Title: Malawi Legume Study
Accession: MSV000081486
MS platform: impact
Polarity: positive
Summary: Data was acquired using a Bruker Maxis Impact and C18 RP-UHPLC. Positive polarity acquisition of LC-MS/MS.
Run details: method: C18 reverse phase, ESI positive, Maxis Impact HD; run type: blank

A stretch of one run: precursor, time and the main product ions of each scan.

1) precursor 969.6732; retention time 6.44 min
969.670 100
264.264 14
830.853 11
184.076 9
345.220 9
193.045 8
828.419 8
302.967 8
525.009 8
717.122 8
138.049 7
927.047 7
244.058 7
749.018 7
401.201 7
604.320 7
724.544 7
833.625 7

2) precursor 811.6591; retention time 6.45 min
184.072 100
185.080 5
292.105 4
116.060 4
482.076 4
478.878 4
136.040 4
722.904 4
172.090 4
366.146 4
166.065 3
808.628 3
141.009 3
184.028 3
274.080 3
204.080 3
277.123 3
751.519 3

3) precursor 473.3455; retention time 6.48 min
473.342 100
117.089 20
203.024 19
416.816 11
415.284 11
305.717 11
441.525 11
137.107 10
353.861 9
449.746 9
233.183 9
86.097 7
201.125 7
360.231 7
397.155 7
426.275 7
294.923 7
401.230 7

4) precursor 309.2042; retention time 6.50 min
309.202 100
80.947 13
149.130 13
139.011 9
156.016 9
223.122 8
254.065 8
277.770 8
201.114 8
111.086 7
138.983 7
262.009 7
289.252 6
307.182 6
291.311 6
218.867 6
263.994 5

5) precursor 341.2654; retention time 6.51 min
341.269 100
339.105 11
81.073 9
339.152 8
295.157 8
163.145 7
113.886 7
157.079 7
191.882 6
267.025 6
142.940 6
219.985 6
269.023 6
216.068 5
213.063 5
320.148 5
163.046 5
144.101 5

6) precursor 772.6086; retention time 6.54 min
184.073 100
601.507 16
677.667 12
164.009 10
544.268 9
769.552 9
169.998 8
684.993 8
606.550 8
87.042 7
124.993 7
631.566 7
289.289 7
456.912 7
467.777 7
664.458 7
292.102 6
195.002 6

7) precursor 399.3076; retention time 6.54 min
399.312 100
243.024 12
246.919 10
366.999 10
356.276 9
313.187 8
332.951 8
339.235 8
236.093 7
377.999 7
238.116 7
83.086 7
135.009 7
189.003 7
391.026 6
125.003 6
331.216 6
334.918 6

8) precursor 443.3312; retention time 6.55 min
443.333 100
441.244 22
396.189 13
374.249 12
203.040 10
215.061 9
236.900 9
339.233 8
359.236 8
440.820 8
97.101 7
295.156 7
154.995 6
440.461 6
357.234 5
381.014 5

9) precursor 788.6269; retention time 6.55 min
184.073 100
788.617 39
185.074 4
125.000 4
785.660 3
184.025 3

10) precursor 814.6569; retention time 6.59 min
184.073 100
812.671 15
811.596 12
811.669 11
185.079 10
264.265 5
146.981 5
186.075 5
274.093 5
631.629 4
810.604 4
551.495 4
810.666 3
282.280 3
366.139 3
168.065 3
792.666 3
158.986 3

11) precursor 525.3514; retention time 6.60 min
341.306 100
525.346 33
260.056 19
342.306 17
421.271 16
88.040 14
106.051 13
117.093 12
95.088 11
508.281 11
508.304 11
85.104 11
386.991 10
407.684 10
411.050 10
339.288 9
420.962 9
173.018 9

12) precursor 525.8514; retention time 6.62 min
341.307 100
342.308 33
525.858 31
88.041 28
421.273 20
130.100 8
473.796 8
508.325 8
523.407 8
184.070 7
193.060 7
233.213 7
339.278 7
524.322 7
244.863 6
342.348 6
354.307 6
161.014 6

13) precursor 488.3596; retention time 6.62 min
197.990 100
401.340 76
133.961 74
203.120 74
255.100 68
434.736 68
183.090 63
313.271 63
222.893 61
264.918 58
376.156 55
90.977 53
285.063 50
206.941 47
245.181 47
288.849 45
330.982 45
393.813 45

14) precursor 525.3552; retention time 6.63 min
525.352 100
421.278 31
341.309 25
106.052 13
157.985 11
339.284 11
308.295 10
155.012 9
104.109 8
219.986 8
392.776 8
498.975 7
88.036 7
227.023 7
375.950 7
393.008 7
342.305 7
129.002 7

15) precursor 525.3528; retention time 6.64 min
525.348 100
341.302 45
155.012 20
342.305 20
106.049 17
508.299 16
340.287 11
421.264 10
421.296 9
339.292 8
522.351 8
354.288 7
337.207 7
523.232 6
233.174 6
428.704 6
81.073 6
173.025 6

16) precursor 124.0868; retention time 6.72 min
124.087 100
83.061 13

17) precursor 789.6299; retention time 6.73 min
184.073 100
789.620 19
185.077 7

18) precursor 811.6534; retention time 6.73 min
184.073 100
264.268 9
125.001 6
185.077 6
274.091 5
138.054 4
367.144 3
752.533 3
146.985 3
807.571 3
162.947 3
292.820 3
751.529 3
204.092 2
809.596 2
168.068 2
660.432 2
166.064 2

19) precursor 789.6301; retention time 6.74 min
184.073 100
789.620 22
185.076 10
125.002 3

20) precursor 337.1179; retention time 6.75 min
314.897 100
335.301 100
95.089 93
250.932 80
207.072 63
331.196 63

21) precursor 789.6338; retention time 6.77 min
184.073 100
789.622 25
185.076 7
124.999 4
786.670 4
186.077 2

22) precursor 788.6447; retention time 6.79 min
184.073 100
185.077 8
785.647 6
125.001 4
786.650 3
785.589 2

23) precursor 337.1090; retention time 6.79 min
337.104 100
109.106 4
177.108 4
266.954 3
107.084 3
274.845 3
335.302 3
335.008 3
331.216 3
335.247 3
313.213 2
190.847 2
335.207 2
253.071 2

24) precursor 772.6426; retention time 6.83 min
184.074 100
125.000 13
339.293 7
172.116 6
128.953 6
153.124 5
186.075 5
502.954 4
138.050 4
629.543 4
769.551 4
244.928 4
506.919 4
548.035 4
632.567 4
148.018 4
184.043 4
427.066 4

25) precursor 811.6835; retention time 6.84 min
184.073 100
811.673 13
146.983 8
627.534 5
264.272 5
808.638 5
185.075 4
86.096 3
792.697 3
126.051 3
186.070 2
184.026 2
641.360 2
179.903 2
264.232 2
312.145 2
682.947 2
141.143 2

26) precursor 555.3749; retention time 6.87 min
555.379 100
553.328 23
513.949 19
490.079 18
117.101 17
422.958 16
221.136 15
394.200 15
195.177 14
106.052 13
499.775 12
396.208 11
191.935 11
197.982 11
282.229 11
294.215 11
389.219 11
465.162 11

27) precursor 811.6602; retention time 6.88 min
184.074 100
811.670 25
185.080 8
792.670 7
274.098 6
185.060 5
264.274 5
809.574 5
146.980 4
138.059 4
86.098 4
366.139 4
197.045 3
292.104 3
751.527 3
186.071 3
630.617 3
265.269 3

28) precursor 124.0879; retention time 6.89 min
124.086 100
83.058 5

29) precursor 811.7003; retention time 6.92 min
184.074 100
185.074 13
264.265 10
146.983 8
751.536 5
627.531 4
807.644 4
138.059 3
86.098 3
151.036 3
186.070 3
366.142 3
124.997 3
274.092 3
809.568 3
809.675 3
792.666 2
630.622 2

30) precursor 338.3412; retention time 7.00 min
338.345 100
321.314 21
97.103 19
315.039 17
246.980 16
167.128 15
199.187 15
209.185 15
224.133 15
235.110 14
142.089 13
151.149 12
135.045 12
111.120 11
136.119 11
267.266 11
303.266 11
227.093 10

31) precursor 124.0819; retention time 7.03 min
84.962 100
116.975 77

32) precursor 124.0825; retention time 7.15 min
97.063 100

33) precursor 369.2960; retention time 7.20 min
369.298 100
332.158 10
204.918 8
184.066 7
310.298 7
138.894 6
261.100 6
154.017 5
239.198 5
349.199 5
254.909 4
357.230 4
198.954 4
227.923 4
271.935 4
282.855 4
358.319 4

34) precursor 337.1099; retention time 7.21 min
184.072 100
208.800 100
330.164 91
140.962 81
264.997 81
120.903 75
230.883 69
298.303 62
232.888 59

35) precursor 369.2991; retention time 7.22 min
369.298 100
360.753 7
348.008 6
135.120 6
127.109 6
172.041 6
184.072 5
276.970 4
80.951 4
252.990 4
285.139 4
191.128 3
367.316 3
247.173 3
339.230 3

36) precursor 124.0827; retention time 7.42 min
124.086 100
83.062 5
115.964 5
100.022 5

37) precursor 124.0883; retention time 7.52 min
124.087 100
118.962 4
85.052 3

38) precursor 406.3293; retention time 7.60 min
406.331 100
184.074 35
360.336 14
358.942 9
360.310 8
164.076 8
388.036 8
95.075 7
263.252 7
351.279 7
99.083 6
300.241 6
361.313 6
402.912 6
165.167 6
331.181 5
337.241 5
346.923 5

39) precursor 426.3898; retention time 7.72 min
408.386 100
409.384 41
242.282 28
426.394 24
184.132 15
166.124 12
381.403 12
284.811 11
401.746 10
78.003 9
173.022 9
340.184 9
95.081 8
285.817 8
363.182 7
385.230 7
390.334 7
416.286 7

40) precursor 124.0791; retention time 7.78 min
84.043 100
83.060 87
115.967 68
74.934 58

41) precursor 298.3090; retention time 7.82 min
298.305 100
257.249 19
236.069 8
143.106 8
183.136 8
230.867 8
252.831 8
94.073 7
185.882 7
296.270 7
275.259 6
147.110 6
241.047 6
241.114 6
83.084 6

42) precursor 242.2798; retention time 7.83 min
126.125 100
99.119 69
85.095 50
179.978 45

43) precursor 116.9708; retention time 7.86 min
74.938 100

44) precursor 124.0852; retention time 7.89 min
124.087 100
116.974 6
84.054 2
115.957 2

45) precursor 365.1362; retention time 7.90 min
365.138 100
149.020 11
226.954 10
158.957 9
152.097 6
185.043 5
166.063 5
184.885 4
247.902 4
320.862 4

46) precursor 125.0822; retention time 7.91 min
125.079 100
107.058 53
116.973 18
102.951 16
83.065 12
112.042 11

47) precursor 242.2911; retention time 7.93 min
184.888 100
114.948 44
226.167 44
97.097 38
220.869 36

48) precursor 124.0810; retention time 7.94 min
83.071 100
83.062 88
82.064 71

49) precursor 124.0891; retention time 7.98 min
124.087 100
91.439 4

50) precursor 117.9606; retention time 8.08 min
117.961 100
112.955 35

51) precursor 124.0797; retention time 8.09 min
116.968 100
115.968 89

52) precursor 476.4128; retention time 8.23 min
476.406 100
382.754 10
128.953 9
174.033 9
177.113 9
257.939 9
337.268 9
184.074 8
226.956 8
216.923 8
337.104 7
338.102 7
82.948 7
145.086 7
166.931 7
251.050 7
300.805 6
338.903 6

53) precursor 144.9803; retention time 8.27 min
121.967 100
144.982 33
131.955 13
117.957 5
123.966 5

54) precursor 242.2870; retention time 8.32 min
228.902 100
187.093 93
128.056 86
99.114 71
213.042 68
185.890 64
196.087 57

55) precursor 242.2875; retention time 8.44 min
242.285 100
182.902 12
184.889 8
223.112 7
107.958 5
212.890 4

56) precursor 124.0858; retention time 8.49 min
124.087 100
83.059 2
118.000 1
102.957 1

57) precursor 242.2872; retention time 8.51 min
242.285 100
85.102 12
169.098 6
201.107 5
184.876 4
208.882 4

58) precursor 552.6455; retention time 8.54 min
550.628 100
550.572 7
184.890 6
299.353 4
216.914 4
394.923 4
551.046 4
296.268 4
551.013 4
94.073 3
550.498 3
298.349 3
298.248 3
420.785 3
465.750 3
297.332 3
190.897 3
244.165 3

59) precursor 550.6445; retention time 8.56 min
299.348 100
435.253 60
184.884 54
274.750 50
208.911 47
469.947 46
187.075 44
300.805 43
379.035 40
299.312 39
85.081 38
340.778 38
534.966 36
549.065 35
415.747 33
530.843 33
87.044 32
117.095 31

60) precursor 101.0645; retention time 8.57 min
101.071 100
100.079 6
100.110 5
